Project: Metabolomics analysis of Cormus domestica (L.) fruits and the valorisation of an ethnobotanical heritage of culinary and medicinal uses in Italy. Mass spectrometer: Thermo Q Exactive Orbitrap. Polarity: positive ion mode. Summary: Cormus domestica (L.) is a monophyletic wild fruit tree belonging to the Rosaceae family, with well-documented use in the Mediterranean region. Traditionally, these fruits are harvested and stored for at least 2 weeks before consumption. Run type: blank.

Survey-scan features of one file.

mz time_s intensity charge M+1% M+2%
361.2345 643 6.6e6 1 23 -
356.2791 644 1.1e7 1 18 -
249.1846 644 5.2e6 1 18 -
384.3104 644 2.5e6 1 24 -
116.9857 645 5.7e7 - - -
353.2659 646 2.2e7 1 19 2
379.2814 646 2.4e6 1 19 -
249.1846 648 6.5e6 1 18 -
361.2344 648 4.8e6 1 25 -
356.2788 648 3.3e6 - - -
116.9857 649 5.8e7 - - -
87.0803 649 3.4e7 - - -
379.2815 649 2.0e7 1 20 3
408.3080 651 4.4e6 1 27 -
116.9857 652 5.6e7 - - -
466.5341 652 2.5e6 1 35 -
149.0120 653 9.6e7 - - -
87.0803 654 3.8e7 - - -
284.2944 656 3.1e6 1 19 -
306.2764 656 2.4e6 1 18 -
413.3021 657 9.1e6 1 26 4
647.5690 658 1.3e7 1 39 10
87.0804 658 3.8e7 - - -
494.5653 660 2.1e7 1 38 8
306.2764 660 2.9e6 1 18 -
88.1119 660 8.7e6 - - -
90.9765 660 2.2e7 - - -
74.0963 660 1.5e7 - - -
429.2395 661 1.2e7 1 25 7
436.3416 661 4.0e7 1 29 5
422.3260 661 3.0e6 1 25 -
413.2660 662 4.4e8 1 26 4
391.2843 662 2.1e8 1 26 -
803.5425 662 6.1e7 1 55 15
450.3572 662 3.7e7 1 28 5
149.0230 662 2.3e7 1 10 -
181.0492 662 1.1e7 1 9 -
464.3728 662 1.1e7 1 33 6
163.0387 662 1.1e7 1 10 -
481.2530 662 1.0e7 1 26 5
279.1588 662 6.1e6 1 20 -
475.2358 662 5.1e6 1 23 -
79.0752 662 3.9e6 - - -
798.5869 662 2.5e6 - - -
783.5738 662 5.5e7 1 54 14
371.3155 663 1.3e8 1 26 3
416.3728 663 2.4e7 1 24 4
388.3417 663 2.2e7 1 25 3
461.2843 663 8.8e6 1 27 -
455.2673 663 6.3e6 1 21 -
432.3677 663 4.1e6 1 23 -
259.1901 663 3.2e6 1 21 -
400.3412 663 2.6e6 1 27 -
393.2973 663 4.4e8 1 24 3
763.6050 663 4.5e7 1 50 13
409.2708 663 8.2e6 1 24 7
430.3884 663 4.9e6 1 32 -
381.2971 664 1.6e7 1 24 3
149.0119 665 9.8e7 - - -
116.9857 665 6.2e7 - - -
522.5967 666 4.5e7 1 40 8
471.2711 666 2.8e7 1 28 5
449.2891 666 7.8e6 1 30 -
87.0803 667 4.5e7 - - -
116.9857 668 5.8e7 - - -
116.9857 670 6.5e7 - - -
87.0803 670 4.6e7 - - -
116.9857 671 6.6e7 - - -
324.3257 671 5.2e6 1 24 -
346.3076 672 3.5e6 1 23 -
550.6279 672 3.4e7 1 40 9
116.9857 673 6.8e7 - - -
149.0119 674 1.0e8 - - -
116.9857 675 6.4e7 - - -
90.9765 675 2.5e7 - - -
419.3146 675 1.1e7 1 28 3
464.3729 676 2.8e6 - - -
116.9857 677 7.0e7 - - -
441.2971 677 3.3e7 1 27 4
478.3885 677 2.9e6 1 30 -
87.0804 677 4.4e7 - - -
133.0344 678 3.7e7 - - -
360.3233 678 2.5e7 1 26 3
338.3413 678 1.1e7 1 23 -
90.9765 679 2.7e7 - - -
87.0804 680 4.5e7 - - -
455.3125 681 3.7e6 1 28 -
116.9857 682 7.1e7 - - -
116.9857 684 7.1e7 - - -
87.0803 688 4.3e7 - - -
149.0119 688 1.1e8 - - -
449.3597 689 5.9e7 1 28 4
427.3776 689 7.9e6 1 27 -
472.4354 689 3.2e6 1 31 -
444.4041 689 2.8e6 1 27 -
352.3568 690 2.9e6 1 25 -
87.0804 690 4.1e7 - - -
149.0119 690 1.1e8 - - -
116.9857 690 7.1e7 - - -
87.0803 691 4.9e7 - - -
447.3441 691 3.2e6 1 32 -
469.3282 692 3.8e6 1 34 -
449.3596 693 3.1e7 1 29 5
394.3462 693 3.6e6 1 32 -
427.3776 693 3.5e6 1 34 -
149.0119 694 1.1e8 - - -
149.0119 696 1.1e8 - - -
87.0803 698 4.5e7 - - -
116.9857 701 7.9e7 - - -
87.0804 702 3.6e7 - - -
149.0119 703 1.2e8 - - -
610.1833 703 5.0e6 1 54 31
87.0804 705 4.3e7 - - -
149.0119 706 1.1e8 - - -
116.9857 707 7.9e7 - - -
133.0344 707 5.4e7 - - -
87.0803 707 5.1e7 - - -
87.0804 708 4.0e7 - - -
90.9765 709 3.2e7 - - -
116.9857 709 7.9e7 - - -
149.0119 711 1.2e8 - - -
116.9857 711 7.8e7 - - -
177.9804 711 6.1e6 - - -
149.0119 712 1.2e8 - - -
90.9765 712 3.3e7 - - -
700.6264 713 2.5e6 1 45 -
707.5879 714 3.1e6 - - -
149.0119 716 1.2e8 - - -
116.9857 716 7.9e7 - - -
133.0344 716 6.0e7 - - -
90.9765 716 3.3e7 - - -
149.0119 717 1.2e8 - - -
116.9857 717 7.6e7 - - -
133.0344 717 6.1e7 - - -
705.5817 718 2.5e7 1 48 -
149.0119 718 1.2e8 - - -
116.9857 718 7.9e7 - - -
569.3814 720 1.8e8 1 36 7
637.3679 720 8.1e6 1 41 9
620.4878 720 4.9e6 1 41 11
585.3545 720 4.8e6 1 39 11
547.3990 720 6.8e7 1 37 8
606.4721 720 1.5e7 1 39 9
592.4564 720 1.1e7 1 39 8
87.0804 721 5.1e7 - - -
492.4405 721 2.7e6 1 30 -
497.3959 722 2.3e7 1 33 8
663.4525 722 3.5e6 1 48 11
513.3699 722 2.9e6 1 33 -
685.4348 722 9.5e6 1 43 10
722.5264 722 4.8e6 1 49 15
116.9857 723 7.9e7 - - -
133.0344 723 6.3e7 - - -
87.0804 723 4.5e7 - - -
90.9765 723 3.3e7 - - -
149.0119 723 1.2e8 - - -
116.9857 725 7.4e7 - - -
149.0119 727 1.2e8 - - -
90.9765 729 3.5e7 - - -
149.0119 729 1.3e8 - - -
173.0286 729 5.6e7 - - -
133.0344 730 6.8e7 - - -
116.9857 730 8.1e7 - - -
116.9857 732 8.2e7 - - -
133.0344 734 7.3e7 - - -
90.9765 740 3.7e7 - - -
116.9857 741 8.8e7 - - -
133.0344 741 7.7e7 - - -
87.0804 741 4.4e7 - - -
149.0119 742 1.3e8 - - -
149.0119 743 1.2e8 - - -
133.0344 743 7.4e7 - - -
90.9765 745 3.4e7 - - -
116.9857 746 8.5e7 - - -
149.0119 746 1.3e8 - - -
133.0343 747 7.5e7 - - -
173.0286 747 7.0e7 - - -
149.0119 748 1.4e8 - - -
133.0343 748 7.9e7 - - -
226.9512 749 2.8e7 - - -
797.6619 749 2.4e6 1 57 -
87.0804 750 4.4e7 - - -
133.0344 750 7.6e7 - - -
133.0344 754 8.0e7 - - -
90.9765 754 3.7e7 - - -
90.9765 756 3.6e7 - - -
149.0119 757 1.3e8 - - -
133.0343 757 8.1e7 - - -
173.0286 757 7.7e7 - - -
87.0804 757 4.5e7 - - -
116.9857 758 8.8e7 - - -
553.4585 758 5.0e7 1 38 7
569.4323 758 9.6e6 1 37 10
548.5030 758 6.9e6 1 38 7
576.5344 758 5.9e6 1 40 9
281.0480 758 3.3e6 - - -
157.0832 758 5.2e6 - - -
356.9089 758 3.5e6 - - -
133.0344 759 8.6e7 - - -
88.1119 760 1.4e7 1 7 -
